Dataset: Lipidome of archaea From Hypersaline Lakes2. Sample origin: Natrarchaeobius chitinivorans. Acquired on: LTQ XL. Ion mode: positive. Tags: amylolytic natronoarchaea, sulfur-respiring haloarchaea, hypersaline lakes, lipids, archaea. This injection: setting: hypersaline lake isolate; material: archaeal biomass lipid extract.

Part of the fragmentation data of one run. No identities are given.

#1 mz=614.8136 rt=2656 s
(607.1732, 11)|(606.1375, 100)|(597.7006, 3)|(583.9938, 3)|(562.7163, 3)|(561.9888, 3)|(482.0783, 5)|(481.1292, 31)|(472.1950, 3)|(420.9377, 4)|(377.0692, 5)|(317.7283, 4)|(273.7825, 5)|(229.7513, 4)

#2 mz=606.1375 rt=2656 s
(591.6688, 7)|(584.0984, 13)|(562.1525, 18)|(481.0252, 100)|(472.5006, 22)|(398.9030, 13)|(397.3304, 6)|(376.8294, 12)|(354.9388, 10)|(339.2395, 8)|(309.3127, 6)|(273.8043, 18)|(265.1438, 7)|(243.2579, 8)|(221.0707, 17)|(207.8313, 14)|(199.1777, 7)|(133.1552, 8)

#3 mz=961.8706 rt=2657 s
(944.6774, 17)|(943.6091, 86)|(925.6306, 4)|(870.7122, 11)|(869.6287, 57)|(808.7240, 20)|(807.7252, 100)|(309.0665, 8)|(291.1090, 7)

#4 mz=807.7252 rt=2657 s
(789.6533, 20)|(734.6354, 5)|(733.6125, 55)|(654.5020, 9)|(653.5319, 100)|(635.7996, 8)|(527.4501, 54)|(509.5314, 22)|(453.4863, 4)|(435.4517, 14)|(373.3486, 62)|(357.3766, 60)|(339.3474, 40)|(319.3851, 4)|(211.2489, 21)|(197.1140, 6)|(183.1387, 4)|(173.0184, 5)

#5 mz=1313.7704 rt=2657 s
(1312.2051, 63)|(1297.3105, 31)|(1295.3730, 49)|(1294.1434, 87)|(1278.0585, 34)|(1276.8158, 35)|(1275.9594, 36)|(1269.4420, 41)|(1260.6968, 84)|(1257.7926, 51)|(1229.6658, 33)|(1171.7823, 40)|(1122.2744, 92)|(1101.6830, 94)|(1099.6785, 100)|(1086.8448, 41)|(1085.6455, 51)|(850.6553, 32)

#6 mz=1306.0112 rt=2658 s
(1293.8689, 26)|(1292.8794, 100)|(1287.9689, 10)|(1265.6313, 9)|(1231.4851, 43)|(1200.9332, 11)|(1199.7385, 10)|(1179.7540, 25)|(1170.7533, 23)|(1169.6431, 69)|(1108.8734, 11)|(1101.8351, 9)|(1100.8226, 33)|(1093.8353, 12)|(1092.9678, 20)|(1091.8285, 35)|(1070.6373, 21)|(803.7496, 9)

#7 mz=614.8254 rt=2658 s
(607.1155, 11)|(606.1710, 100)|(597.7325, 4)|(562.6903, 4)|(562.0684, 3)|(482.0351, 6)|(481.1321, 34)|(421.0218, 3)|(377.0976, 6)|(354.9173, 3)|(273.8401, 5)|(251.7392, 5)|(229.7756, 3)|(221.1638, 3)

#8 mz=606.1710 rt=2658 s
(584.6238, 6)|(583.9306, 7)|(561.9609, 10)|(481.5187, 20)|(480.8531, 100)|(472.5733, 27)|(398.7408, 9)|(383.2826, 8)|(376.8991, 10)|(354.7961, 12)|(339.3318, 7)|(273.8131, 14)|(265.2508, 6)|(243.1651, 6)|(229.8510, 14)|(221.2300, 15)|(177.1713, 10)|(133.1388, 7)

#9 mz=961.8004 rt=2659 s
(944.6890, 15)|(943.7275, 85)|(870.6552, 9)|(869.6175, 61)|(808.7439, 15)|(807.7144, 100)|(309.1791, 7)|(291.0610, 7)

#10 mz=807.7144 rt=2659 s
(789.5944, 28)|(734.6562, 5)|(733.5682, 71)|(653.6256, 100)|(527.5742, 59)|(509.4953, 19)|(491.4493, 4)|(453.3428, 6)|(435.2589, 19)|(374.3385, 5)|(373.4467, 64)|(357.2565, 56)|(355.3304, 8)|(339.3484, 37)|(337.3643, 18)|(211.1335, 22)|(197.1349, 5)|(183.1420, 6)

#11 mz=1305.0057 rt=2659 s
(1302.8585, 12)|(1296.2157, 26)|(1293.9586, 11)|(1278.8436, 44)|(1268.6910, 16)|(1256.3405, 12)|(1249.0282, 14)|(1237.0735, 15)|(1232.7803, 12)|(1214.5388, 15)|(1179.8052, 13)|(1175.8911, 12)|(1172.5249, 13)|(1171.0330, 22)|(1093.8135, 44)|(1092.7924, 28)|(1091.8804, 100)|(1090.8973, 37)

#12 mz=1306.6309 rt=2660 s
(1293.8768, 48)|(1292.8230, 100)|(1288.0936, 10)|(1283.8568, 13)|(1282.8618, 14)|(1231.6545, 55)|(1199.7395, 16)|(1182.1573, 18)|(1179.7644, 19)|(1170.7876, 36)|(1169.8368, 85)|(1108.7542, 10)|(1101.8958, 18)|(1100.7839, 33)|(1091.8538, 9)|(1070.6238, 20)|(803.5280, 8)|(732.5964, 8)

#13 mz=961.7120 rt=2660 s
(944.7148, 7)|(943.6287, 88)|(925.5930, 3)|(870.6901, 4)|(869.6735, 60)|(808.8182, 7)|(807.7457, 100)|(309.0215, 7)|(291.0552, 7)

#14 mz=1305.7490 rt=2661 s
(1303.7169, 18)|(1296.8016, 10)|(1294.0312, 14)|(1292.8820, 100)|(1282.5306, 19)|(1277.7887, 20)|(1231.6294, 37)|(1199.6548, 9)|(1179.8525, 22)|(1170.7319, 23)|(1169.7664, 99)|(1109.0776, 11)|(1100.8888, 34)|(1093.8118, 10)|(1092.7361, 25)|(1091.8572, 39)|(1070.5432, 18)|(874.7183, 12)

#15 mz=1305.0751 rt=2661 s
(1292.9680, 8)|(1285.8251, 9)|(1284.1090, 11)|(1278.4038, 8)|(1272.6315, 8)|(1267.7610, 6)|(1257.1316, 8)|(1243.1855, 17)|(1234.9124, 14)|(1201.4668, 20)|(1171.6276, 43)|(1163.7792, 6)|(1093.8076, 8)|(1092.8813, 20)|(1091.7806, 100)|(1090.6752, 41)|(1088.8505, 9)|(1077.6375, 8)

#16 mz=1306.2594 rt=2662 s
(1293.9594, 27)|(1292.9045, 100)|(1287.7478, 7)|(1282.8418, 11)|(1231.5830, 47)|(1199.9460, 14)|(1181.3375, 14)|(1179.9061, 25)|(1170.7017, 23)|(1169.6713, 93)|(1108.4977, 10)|(1101.7354, 11)|(1100.7322, 30)|(1093.9137, 10)|(1093.0088, 9)|(1091.8508, 14)|(1070.7201, 8)|(803.7084, 7)

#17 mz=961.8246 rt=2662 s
(944.6677, 15)|(943.7017, 88)|(925.6757, 3)|(870.7127, 10)|(869.6227, 62)|(808.7585, 17)|(807.7649, 100)|(309.0988, 7)|(291.1656, 7)

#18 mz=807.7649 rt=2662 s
(790.8735, 12)|(789.7527, 28)|(734.5822, 10)|(733.6215, 95)|(654.6375, 19)|(653.5049, 100)|(528.5692, 5)|(527.3682, 51)|(509.4877, 17)|(453.4683, 5)|(435.4631, 11)|(374.3632, 7)|(373.3882, 81)|(357.4139, 54)|(355.2034, 11)|(211.2324, 26)|(181.2277, 5)|(172.8416, 7)

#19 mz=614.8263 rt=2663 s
(606.7385, 50)|(605.9739, 100)|(597.7324, 5)|(584.2851, 5)|(562.2830, 8)|(480.9599, 30)|(472.1929, 5)|(420.7858, 3)|(398.8111, 5)|(383.3062, 4)|(377.0835, 8)|(355.0407, 4)|(295.8111, 6)|(251.8955, 7)|(229.7445, 5)|(221.2527, 4)|(177.1599, 3)|(133.1133, 4)

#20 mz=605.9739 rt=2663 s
(591.4298, 5)|(584.0555, 15)|(562.7860, 4)|(561.9520, 10)|(481.0441, 100)|(472.3518, 17)|(458.8273, 4)|(420.9795, 5)|(398.9532, 8)|(383.4628, 10)|(376.7805, 10)|(354.8805, 12)|(309.2866, 5)|(295.6759, 9)|(265.1743, 9)|(221.1281, 17)|(199.2312, 5)|(177.2267, 10)

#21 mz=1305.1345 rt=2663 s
(1302.5659, 16)|(1297.6860, 14)|(1294.9856, 14)|(1288.0111, 11)|(1286.7621, 18)|(1285.0309, 28)|(1261.6584, 31)|(1237.3784, 20)|(1205.8391, 15)|(1171.7539, 41)|(1170.5413, 22)|(1100.6294, 14)|(1094.1356, 15)|(1092.7576, 31)|(1091.8701, 100)|(1090.9094, 50)|(1089.9622, 28)|(605.0984, 12)

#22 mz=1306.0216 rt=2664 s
(1304.1598, 13)|(1293.9664, 57)|(1292.7458, 100)|(1282.7645, 11)|(1264.9987, 15)|(1231.5863, 41)|(1199.9263, 16)|(1182.0074, 14)|(1179.7450, 21)|(1170.7710, 32)|(1169.7850, 97)|(1100.7544, 30)|(1093.9586, 10)|(1092.8994, 12)|(1091.7941, 34)|(1070.8041, 23)|(987.7293, 9)|(803.7614, 18)

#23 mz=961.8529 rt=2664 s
(944.8594, 18)|(943.7407, 87)|(870.7707, 10)|(869.6780, 61)|(808.7578, 19)|(807.6725, 100)|(309.1846, 7)|(291.1156, 8)

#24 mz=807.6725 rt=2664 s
(789.6446, 19)|(734.7175, 9)|(733.6424, 100)|(654.6360, 11)|(653.6183, 88)|(652.9451, 12)|(635.3345, 8)|(528.5706, 5)|(527.4720, 39)|(509.3839, 30)|(453.4257, 10)|(435.4080, 18)|(358.4002, 4)|(357.3290, 65)|(339.3444, 27)|(211.0745, 33)|(197.1714, 6)|(183.2103, 4)

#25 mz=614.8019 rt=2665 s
(607.1378, 9)|(606.1561, 100)|(597.3089, 3)|(584.1471, 5)|(561.9024, 4)|(481.5522, 17)|(480.8518, 19)|(472.5106, 5)|(398.9442, 5)|(383.3850, 3)|(376.9442, 7)|(317.7648, 3)|(273.9512, 4)|(251.8158, 5)|(221.1647, 3)

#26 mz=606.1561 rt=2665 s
(591.5436, 4)|(584.0961, 15)|(561.9533, 11)|(481.0370, 100)|(472.4544, 20)|(398.6711, 7)|(397.3413, 5)|(383.4056, 7)|(376.7861, 13)|(354.8458, 10)|(309.2633, 7)|(273.8129, 14)|(265.3338, 10)|(243.2404, 7)|(229.7870, 14)|(221.1434, 13)|(177.1410, 8)|(133.1597, 8)

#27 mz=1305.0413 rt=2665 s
(1298.6180, 20)|(1296.5969, 18)|(1286.8013, 21)|(1285.2333, 24)|(1273.7000, 85)|(1266.7109, 20)|(1250.2849, 22)|(1234.7306, 19)|(1208.8398, 12)|(1172.9478, 17)|(1171.7538, 29)|(1169.8989, 14)|(1109.6606, 27)|(1092.8254, 53)|(1091.7870, 100)|(1090.8890, 88)|(1089.4727, 33)|(1088.5413, 12)

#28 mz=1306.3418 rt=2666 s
(1293.9833, 41)|(1292.8257, 100)|(1288.2389, 13)|(1282.8802, 17)|(1231.6332, 37)|(1199.8887, 16)|(1182.1936, 20)|(1180.8440, 13)|(1179.7212, 21)|(1170.7561, 48)|(1169.7167, 87)|(1101.9326, 7)|(1100.7843, 40)|(1093.8318, 9)|(1091.8890, 9)|(1070.6602, 17)|(874.6462, 8)|(803.5862, 11)

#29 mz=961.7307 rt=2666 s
(944.7795, 9)|(943.6826, 90)|(925.5535, 3)|(870.7261, 5)|(869.7401, 60)|(808.7619, 9)|(807.6447, 100)|(309.2106, 7)|(291.1247, 7)

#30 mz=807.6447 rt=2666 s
(789.6226, 19)|(734.9040, 4)|(733.6624, 80)|(654.4937, 7)|(653.5357, 100)|(652.8892, 7)|(528.5286, 4)|(527.4198, 52)|(509.5011, 30)|(491.4903, 4)|(453.3161, 9)|(374.1408, 5)|(373.2758, 81)|(357.4196, 62)|(355.3062, 6)|(339.4020, 27)|(211.1058, 28)|(183.1382, 5)

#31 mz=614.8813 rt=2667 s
(606.6976, 42)|(605.9783, 100)|(597.7116, 6)|(584.2524, 4)|(562.2064, 7)|(482.0417, 5)|(481.1006, 42)|(472.5426, 5)|(420.7675, 3)|(399.0110, 6)|(377.0962, 7)|(339.3942, 6)|(317.8642, 3)|(251.9114, 7)|(229.8189, 4)|(221.2613, 4)|(177.1091, 4)

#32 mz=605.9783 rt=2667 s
(591.3372, 8)|(584.1538, 13)|(562.0027, 13)|(481.8764, 4)|(481.0278, 100)|(472.2757, 12)|(398.8789, 6)|(377.3423, 7)|(376.7296, 6)|(354.8143, 9)|(339.1829, 9)|(317.8183, 5)|(274.0617, 6)|(265.1846, 7)|(243.3074, 10)|(221.2668, 15)|(199.2495, 5)|(177.1920, 6)

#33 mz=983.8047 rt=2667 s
(966.8395, 21)|(965.8044, 35)|(892.7891, 21)|(891.7311, 36)|(831.8588, 3)|(830.7387, 44)|(829.8392, 100)|(756.7623, 6)|(755.7971, 14)|(703.4977, 5)|(676.8200, 3)|(675.8502, 7)|(331.0515, 22)

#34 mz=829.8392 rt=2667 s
(829.8357, 32)|(812.8489, 5)|(811.7961, 11)|(755.8333, 5)|(676.8499, 35)|(675.7734, 100)|(457.4299, 11)

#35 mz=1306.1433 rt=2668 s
(1294.0380, 31)|(1292.8883, 100)|(1287.9193, 9)|(1282.8046, 32)|(1264.9349, 9)|(1231.6200, 58)|(1200.0315, 9)|(1182.1866, 14)|(1179.8108, 20)|(1170.8623, 29)|(1169.6648, 97)|(1108.6543, 11)|(1101.8390, 17)|(1100.7463, 32)|(1091.8793, 9)|(1070.6104, 21)|(874.5334, 8)|(803.4544, 11)

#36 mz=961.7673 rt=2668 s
(944.6738, 11)|(943.7711, 87)|(870.7536, 6)|(869.7267, 62)|(808.7288, 11)|(807.6743, 100)|(309.1262, 7)|(291.1569, 6)

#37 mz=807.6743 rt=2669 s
(789.7294, 13)|(733.6575, 67)|(654.7509, 9)|(653.5814, 100)|(528.4764, 5)|(527.4872, 55)|(509.3669, 19)|(453.3743, 6)|(435.4127, 8)|(374.4115, 5)|(373.4116, 73)|(357.2826, 69)|(355.3698, 9)|(339.3293, 24)|(337.4177, 12)|(211.0564, 29)|(197.1420, 9)|(165.1900, 5)

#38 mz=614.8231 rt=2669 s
(606.6757, 49)|(605.9866, 100)|(597.2166, 4)|(584.2586, 6)|(562.1968, 8)|(481.5721, 23)|(480.8311, 23)|(472.1588, 4)|(420.7249, 6)|(399.0038, 5)|(383.2855, 4)|(376.9484, 7)|(354.8496, 3)|(339.3790, 4)|(251.7523, 6)|(229.7880, 6)|(221.2403, 3)|(177.1361, 4)

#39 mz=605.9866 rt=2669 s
(584.1496, 15)|(562.0662, 14)|(486.6560, 4)|(481.9045, 4)|(481.0360, 100)|(472.5148, 26)|(436.9341, 6)|(420.9246, 5)|(398.8640, 9)|(383.3853, 15)|(376.8565, 11)|(354.9205, 10)|(309.2500, 8)|(273.7980, 19)|(265.1500, 6)|(199.1128, 6)|(177.2224, 9)|(133.1391, 10)

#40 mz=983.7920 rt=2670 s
(966.7073, 17)|(965.7830, 38)|(892.7610, 18)|(891.7190, 36)|(831.9509, 4)|(830.8034, 48)|(829.7961, 100)|(756.7936, 7)|(755.7356, 15)|(703.5489, 8)|(675.7947, 6)|(331.1520, 20)

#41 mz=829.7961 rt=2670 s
(829.8013, 36)|(812.8190, 9)|(811.7486, 14)|(755.9075, 5)|(676.7653, 38)|(675.8140, 100)|(458.4665, 3)|(457.3625, 17)

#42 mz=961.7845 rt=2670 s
(944.6985, 16)|(943.6806, 90)|(870.8262, 8)|(869.6550, 58)|(808.7378, 13)|(807.7538, 100)|(309.1198, 7)|(291.1221, 8)

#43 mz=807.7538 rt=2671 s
(789.7076, 24)|(734.7361, 8)|(733.5939, 73)|(654.9056, 8)|(653.5405, 100)|(635.6950, 5)|(528.4420, 3)|(527.4704, 42)|(509.4961, 23)|(453.3309, 9)|(435.4144, 18)|(373.3708, 62)|(357.3118, 55)|(339.2376, 18)|(337.4038, 12)|(281.0682, 5)|(211.1095, 30)|(197.0795, 4)

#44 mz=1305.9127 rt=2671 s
(1293.9653, 21)|(1292.8954, 100)|(1288.6178, 12)|(1284.1049, 12)|(1282.5182, 21)|(1231.9487, 37)|(1231.1487, 23)|(1200.0044, 15)|(1182.4873, 13)|(1179.7993, 28)|(1170.8516, 21)|(1169.7607, 57)|(1101.7891, 15)|(1100.8147, 17)|(1091.8282, 25)|(1070.7328, 24)|(987.6214, 13)|(732.6832, 11)

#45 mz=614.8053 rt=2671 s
(606.6638, 47)|(605.9976, 100)|(597.5816, 8)|(584.6553, 4)|(562.1824, 7)|(481.5761, 23)|(480.8741, 28)|(472.2055, 5)|(420.7649, 4)|(398.9542, 5)|(377.0555, 8)|(339.4081, 6)|(317.9714, 4)|(251.7844, 7)|(221.2205, 4)|(177.1588, 4)|(133.1755, 4)

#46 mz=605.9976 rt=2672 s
(584.1387, 16)|(562.0281, 15)|(481.5083, 32)|(480.8453, 100)|(473.0824, 7)|(472.3241, 21)|(398.8124, 7)|(383.4743, 8)|(376.6665, 9)|(354.8470, 6)|(339.3574, 7)|(274.3070, 6)|(265.1934, 6)|(229.7732, 20)|(221.2736, 15)|(199.1822, 8)|(177.2048, 7)|(133.0938, 9)

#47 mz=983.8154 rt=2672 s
(966.8225, 17)|(965.8213, 37)|(892.7499, 18)|(891.6968, 38)|(831.8295, 3)|(830.7463, 45)|(829.7300, 100)|(756.6945, 7)|(755.7941, 14)|(704.4920, 4)|(703.4388, 10)|(675.8240, 6)|(331.0117, 21)

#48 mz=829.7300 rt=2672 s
(812.7753, 6)|(811.7726, 15)|(756.6429, 3)|(755.8019, 7)|(676.8578, 40)|(675.7969, 100)|(457.5016, 12)

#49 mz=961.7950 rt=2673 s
(944.7893, 17)|(943.7303, 92)|(925.6354, 3)|(870.8294, 9)|(869.6887, 65)|(808.7659, 18)|(807.6400, 100)|(309.1068, 9)|(291.1857, 7)

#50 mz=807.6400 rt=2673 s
(789.7285, 17)|(733.6658, 62)|(654.5707, 7)|(653.5027, 100)|(635.4827, 3)|(528.4896, 3)|(527.4975, 48)|(509.5536, 21)|(491.4847, 6)|(453.1197, 4)|(435.3051, 13)|(373.2373, 70)|(358.4143, 3)|(355.3266, 7)|(339.3012, 21)|(211.1687, 22)|(197.0898, 4)|(173.1098, 4)

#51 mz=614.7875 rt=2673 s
(607.1121, 8)|(606.1550, 100)|(584.1671, 4)|(562.2180, 5)|(480.9536, 23)|(399.0484, 6)|(376.9448, 5)|(354.9725, 4)|(339.3420, 4)|(273.8115, 6)|(251.8186, 5)|(221.2540, 3)

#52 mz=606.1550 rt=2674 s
(591.5063, 5)|(584.7595, 5)|(583.9260, 8)|(562.2242, 10)|(540.1756, 6)|(481.0067, 100)|(472.5013, 20)|(398.7340, 8)|(383.2375, 7)|(376.8871, 8)|(354.8782, 6)|(353.2454, 6)|(339.0801, 5)|(309.2566, 8)|(295.8204, 13)|(229.7459, 14)|(221.1430, 15)|(177.1976, 7)

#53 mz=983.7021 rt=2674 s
(966.7673, 18)|(965.8250, 37)|(892.8234, 17)|(891.7026, 39)|(830.7259, 42)|(829.7819, 100)|(756.7760, 7)|(755.6729, 12)|(704.5871, 5)|(703.4653, 16)|(676.7964, 3)|(675.7933, 6)|(331.1290, 22)

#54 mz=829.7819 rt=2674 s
(812.7881, 6)|(811.7394, 16)|(755.8658, 4)|(676.7839, 43)|(675.7643, 100)|(457.4167, 14)

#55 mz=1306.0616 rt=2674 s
(1295.8446, 15)|(1294.0005, 79)|(1292.9307, 100)|(1285.9235, 27)|(1283.1385, 26)|(1235.5457, 13)|(1231.7932, 57)|(1182.3402, 15)|(1180.9957, 18)|(1179.9537, 20)|(1170.8644, 28)|(1169.7356, 96)|(1101.8459, 16)|(1100.9380, 38)|(1092.9653, 17)|(1091.7639, 20)|(1070.4982, 12)|(987.8908, 10)

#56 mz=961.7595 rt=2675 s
(944.8354, 11)|(943.7039, 86)|(925.5737, 3)|(870.6827, 8)|(869.7162, 64)|(808.8093, 15)|(807.6568, 100)|(681.4446, 4)|(309.1294, 8)|(291.1696, 7)

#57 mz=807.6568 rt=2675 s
(789.7834, 33)|(734.6940, 6)|(733.6431, 83)|(654.5649, 9)|(653.5043, 100)|(652.8754, 4)|(635.6819, 5)|(527.5212, 47)|(509.5306, 24)|(491.5054, 4)|(453.2390, 7)|(435.2970, 12)|(373.3057, 79)|(355.3825, 7)|(339.4203, 28)|(213.1944, 5)|(211.1067, 23)|(173.1897, 4)

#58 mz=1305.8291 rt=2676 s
(1294.8418, 27)|(1293.7081, 18)|(1292.8049, 100)|(1283.8661, 30)|(1279.3258, 23)|(1266.5568, 28)|(1256.2355, 19)|(1237.7903, 24)|(1193.8584, 18)|(1182.1538, 29)|(1180.0300, 34)|(1172.3882, 20)|(1170.9205, 43)|(1169.6483, 65)|(1101.6337, 21)|(1092.9065, 21)|(1091.9100, 71)|(1070.3796, 19)

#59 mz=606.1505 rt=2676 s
(591.5440, 9)|(584.1221, 9)|(562.8409, 4)|(562.0090, 11)|(482.0418, 5)|(480.9572, 100)|(472.4457, 22)|(398.9358, 10)|(383.3232, 5)|(376.8815, 20)|(354.7677, 7)|(353.4010, 6)|(339.3349, 8)|(265.2451, 6)|(251.8005, 11)|(221.2034, 18)|(177.1885, 6)|(133.0565, 8)

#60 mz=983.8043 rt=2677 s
(966.8467, 20)|(965.7609, 37)|(892.7842, 18)|(891.7407, 38)|(830.7742, 47)|(829.7365, 100)|(756.6854, 7)|(755.7068, 14)|(705.6696, 3)|(704.5063, 9)|(703.4766, 28)|(675.7825, 7)|(331.0739, 21)
